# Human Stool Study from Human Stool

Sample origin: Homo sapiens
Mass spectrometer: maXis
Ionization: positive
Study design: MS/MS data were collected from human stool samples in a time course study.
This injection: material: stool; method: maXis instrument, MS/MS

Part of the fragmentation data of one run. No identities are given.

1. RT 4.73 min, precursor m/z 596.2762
180.1021 (130), 258.1088 (43), 274.0869 (61), 290.1335 (65), 292.0970 (999), 293.0995 (141), 294.0952 (64)

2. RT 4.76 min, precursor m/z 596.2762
180.1019 (111), 258.1096 (35), 274.0850 (44), 290.1346 (56), 292.0963 (999), 293.0977 (132), 294.0942 (58), 345.1804 (38), 472.2430 (58)

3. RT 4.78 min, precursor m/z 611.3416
98.0594 (34), 126.0921 (56), 155.0722 (49), 166.0870 (110), 180.1010 (232), 181.1024 (53), 292.1061 (38), 299.1358 (36), 304.1326 (33), 305.1830 (60), 306.1106 (146), 319.1671 (44), 327.1789 (41), 343.1657 (504), 344.1727 (726), 345.1790 (999), 346.1819 (168), 347.1914 (36), 466.2325 (123), 467.2392 (63), 468.2473 (199), 469.2047 (36), 469.2549 (111), 470.2648 (709), 471.2674 (184), 484.2382 (77), 485.2496 (53), 486.2605 (626), 487.2620 (136), 565.3032 (56), 591.3102 (74), 592.3189 (49), 608.3187 (69), 608.8146 (82), 609.3293 (412), 611.3410 (845)

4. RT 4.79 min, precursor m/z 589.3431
95.0505 (233), 113.0619 (290), 133.0849 (999), 155.0697 (265), 156.0762 (353), 166.0849 (755), 171.1142 (293), 177.1103 (274), 180.1025 (769), 181.0623 (219), 186.0759 (226), 199.1000 (276), 215.1414 (237), 227.1024 (235), 232.0826 (282), 240.0887 (280), 243.1266 (327), 268.1323 (269), 278.1516 (239), 279.1153 (219), 283.1642 (405), 288.1060 (347), 298.1348 (435), 305.1854 (330), 327.2018 (295), 338.1521 (263), 342.1744 (222), 343.1655 (280), 345.1716 (282), 371.0717 (222), 399.1230 (235), 458.1577 (226), 465.1770 (284), 466.1872 (239), 468.1900 (243), 586.7951 (265)

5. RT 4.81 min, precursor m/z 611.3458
126.0907 (41), 133.0841 (32), 142.0857 (58), 156.0756 (29), 166.0849 (53), 180.1015 (182), 221.1281 (28), 288.0978 (50), 303.1664 (34), 304.1485 (30), 305.1870 (42), 306.1114 (231), 316.1741 (30), 329.1478 (28), 343.1651 (145), 344.1731 (240), 345.1804 (743), 346.1843 (155), 347.1821 (34), 423.2424 (28), 466.2295 (32), 468.2412 (35), 469.2563 (26), 470.2652 (853), 471.2684 (225), 472.2710 (58), 481.2549 (30), 485.2393 (32), 486.2610 (619), 487.2632 (158), 488.2613 (66), 489.2181 (29), 591.3259 (41), 608.8187 (46), 609.3295 (96), 611.3439 (999)

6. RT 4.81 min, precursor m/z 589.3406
120.0814 (202), 136.0754 (189), 143.1208 (214), 150.0703 (156), 150.0869 (172), 159.0900 (169), 166.0903 (259), 168.1021 (311), 171.1072 (175), 171.1448 (165), 178.0830 (177), 180.0650 (168), 180.1009 (999), 194.1195 (159), 196.0932 (211), 199.1781 (242), 215.1365 (262), 227.1766 (234), 258.0804 (156), 263.1384 (261), 286.1347 (168), 289.1703 (148), 298.1369 (373), 303.1708 (185), 306.1857 (182), 325.0891 (150), 343.1627 (184), 362.0662 (154), 362.1653 (209), 449.1741 (148), 466.2010 (172), 497.1957 (173), 542.2808 (160), 573.2758 (217), 586.2025 (156), 587.3106 (209)

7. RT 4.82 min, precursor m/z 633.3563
116.0706 (197), 133.0849 (652), 155.0699 (340), 168.0978 (336), 177.1109 (313), 180.1016 (999), 188.1032 (213), 210.1116 (198), 217.1019 (247), 218.1376 (203), 226.1097 (211), 228.1256 (248), 240.1413 (208), 245.1691 (192), 265.1435 (194), 267.1141 (184), 285.1642 (186), 293.0919 (186), 293.1865 (245), 301.1589 (187), 305.1830 (252), 306.1834 (261), 309.1565 (227), 332.1375 (186), 343.1626 (427), 344.1710 (749), 349.1890 (197), 358.1848 (197), 371.1813 (182), 467.2464 (234), 468.2469 (189), 481.2539 (187), 492.2398 (197), 630.3277 (913), 630.8289 (789), 631.3250 (387)

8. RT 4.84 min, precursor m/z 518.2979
110.0699 (81), 120.0808 (118), 122.0977 (122), 126.0893 (89), 136.0780 (118), 150.0933 (119), 158.0911 (90), 159.0919 (92), 164.1038 (85), 168.1013 (125), 169.0977 (94), 178.0967 (231), 180.1035 (535), 181.1057 (105), 186.0905 (83), 196.1081 (410), 197.1068 (94), 203.1062 (80), 208.1084 (136), 213.1212 (172), 214.1189 (90), 218.0608 (115), 225.1232 (155), 226.1178 (999), 227.1242 (203), 236.1466 (144), 238.1031 (86), 244.1071 (90), 249.1499 (90), 271.1485 (88), 288.1299 (88), 290.1450 (86), 303.1694 (89), 486.2677 (122), 516.2208 (84), 518.2998 (251)

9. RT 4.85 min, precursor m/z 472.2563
96.0553 (96), 126.0913 (122), 164.0833 (378), 166.0837 (103), 167.0861 (97), 168.0798 (163), 168.1030 (259), 169.0652 (110), 170.0939 (106), 180.1024 (490), 182.0916 (843), 182.1318 (121), 183.0984 (182), 188.0717 (85), 194.0742 (171), 195.0890 (177), 196.0745 (226), 205.0754 (133), 206.0569 (86), 207.0906 (212), 219.0553 (108), 222.0804 (123), 223.0871 (999), 224.0912 (225), 235.0981 (135), 251.0915 (165), 252.0936 (203), 293.1861 (130), 301.1605 (86), 345.1853 (118), 347.1705 (267), 348.1760 (171), 456.2694 (87), 470.2676 (89), 470.2972 (110), 472.2504 (188)

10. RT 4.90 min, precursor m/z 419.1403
107.0493 (623), 120.0829 (320), 126.0882 (320), 143.0861 (265), 146.0601 (251), 158.0953 (245), 166.0877 (272), 167.0825 (272), 168.1026 (397), 180.0989 (500), 188.0710 (230), 192.1020 (200), 197.1081 (277), 201.1677 (215), 215.0678 (200), 220.1347 (307), 223.0885 (263), 223.1202 (205), 234.1502 (710), 236.1091 (999), 237.1087 (198), 238.1157 (212), 242.0850 (194), 249.1591 (304), 260.1266 (679), 276.1263 (281), 278.0937 (221), 292.1209 (385), 293.1516 (252), 293.1872 (249), 294.1141 (674), 295.1504 (470), 299.1216 (208), 310.1539 (203), 400.1616 (235), 401.1642 (252)

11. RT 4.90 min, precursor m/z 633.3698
120.0790 (314), 122.0654 (157), 126.0893 (121), 129.1063 (171), 130.0905 (130), 133.0866 (417), 135.0768 (133), 136.0749 (134), 137.0600 (127), 138.0890 (128), 155.0720 (136), 160.0821 (135), 163.0790 (155), 177.1108 (363), 180.1023 (616), 185.1620 (187), 199.1005 (129), 200.1056 (126), 213.1592 (282), 219.1251 (153), 221.1445 (137), 257.1284 (144), 303.1314 (304), 318.1768 (121), 327.1942 (153), 329.1511 (193), 343.1635 (961), 344.1727 (999), 345.1787 (180), 357.2397 (127), 358.1394 (123), 388.1640 (123), 399.1716 (136), 468.2572 (247), 469.2584 (135), 631.1987 (163)

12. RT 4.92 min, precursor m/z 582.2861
138.0923 (35), 178.0538 (33), 180.1019 (999), 181.1048 (143), 215.1420 (44), 260.0963 (33), 278.1059 (204), 279.1109 (40), 291.1418 (30), 305.1852 (88), 306.1834 (36)
